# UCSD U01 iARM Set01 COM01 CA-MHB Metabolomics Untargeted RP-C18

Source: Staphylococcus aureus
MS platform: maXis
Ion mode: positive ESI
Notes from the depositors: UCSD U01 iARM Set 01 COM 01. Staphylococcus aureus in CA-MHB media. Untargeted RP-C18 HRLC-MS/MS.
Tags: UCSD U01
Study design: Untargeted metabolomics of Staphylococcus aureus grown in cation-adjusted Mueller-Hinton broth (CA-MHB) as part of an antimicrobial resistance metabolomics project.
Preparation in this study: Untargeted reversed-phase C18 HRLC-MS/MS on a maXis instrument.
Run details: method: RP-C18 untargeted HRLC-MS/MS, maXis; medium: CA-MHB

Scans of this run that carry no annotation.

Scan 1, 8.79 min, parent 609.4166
**>50%** 609.415
**<15%** 80.954, 175.135

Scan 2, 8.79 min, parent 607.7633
**>50%** 117.096, 389.248, 604.405, 605.414

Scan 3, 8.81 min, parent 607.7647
**>50%** 605.417
**15-50%** 81.040, 107.973, 117.094, 175.138, 313.201, 447.292, 604.410

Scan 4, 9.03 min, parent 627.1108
**>50%** 624.036
**15-50%** 223.067, 299.065, 355.074, 359.030, 625.040
**<15%** 175.136, 225.045, 285.007, 355.040

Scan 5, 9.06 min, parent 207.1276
**>50%** 148.091
**15-50%** 83.066, 124.091, 165.117
**<15%** 66.038, 84.051, 125.075, 125.095, 166.102

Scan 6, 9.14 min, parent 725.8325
**>50%** 725.830
**15-50%** 117.095
**<15%** 87.051

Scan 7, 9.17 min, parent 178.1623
**>50%** 149.125, 178.163
**15-50%** 148.116
**<15%** 135.110, 150.127

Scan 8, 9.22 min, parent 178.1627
**>50%** 149.123
**15-50%** 148.115, 178.163
**<15%** 134.101, 150.128

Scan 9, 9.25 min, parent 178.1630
**>50%** 149.124
**15-50%** 178.162
**<15%** 134.101, 135.108, 148.116, 150.127

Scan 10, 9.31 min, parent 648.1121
**>50%** 608.423, 648.111
**15-50%** 609.422
**<15%** 117.096, 646.429

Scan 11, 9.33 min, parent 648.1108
**>50%** 648.109
**<15%** 117.095, 175.139, 184.891, 291.224, 608.424, 609.420, 646.426

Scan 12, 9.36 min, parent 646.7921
**>50%** 117.094, 175.138, 186.127, 233.178, 608.413
**15-50%** 81.038, 157.108, 215.152, 313.197, 371.242, 429.280

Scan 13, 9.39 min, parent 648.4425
**>50%** 648.444
**<15%** 117.095, 175.136, 186.128, 216.927, 233.180, 380.254, 389.242, 608.427, 609.436, 621.430, 646.388, 646.429, 646.922

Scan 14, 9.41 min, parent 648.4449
**>50%** 648.444
**<15%** 81.035, 117.095, 175.137, 244.170, 255.157, 313.197, 351.227, 371.238, 389.251, 429.289, 545.363, 612.414, 646.421, 646.917

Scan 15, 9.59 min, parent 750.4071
**>50%** 709.380, 711.382
**15-50%** 710.382, 712.381
**<15%** 216.928, 226.954

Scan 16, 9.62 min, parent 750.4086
**>50%** 709.381, 711.382
**15-50%** 710.383, 712.384
**<15%** 216.927, 226.954

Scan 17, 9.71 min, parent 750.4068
**>50%** 709.380
**15-50%** 710.381, 711.380, 712.382

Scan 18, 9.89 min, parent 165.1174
**>50%** 84.965
**<15%** 102.975, 107.062, 120.085, 120.986, 124.091, 136.935
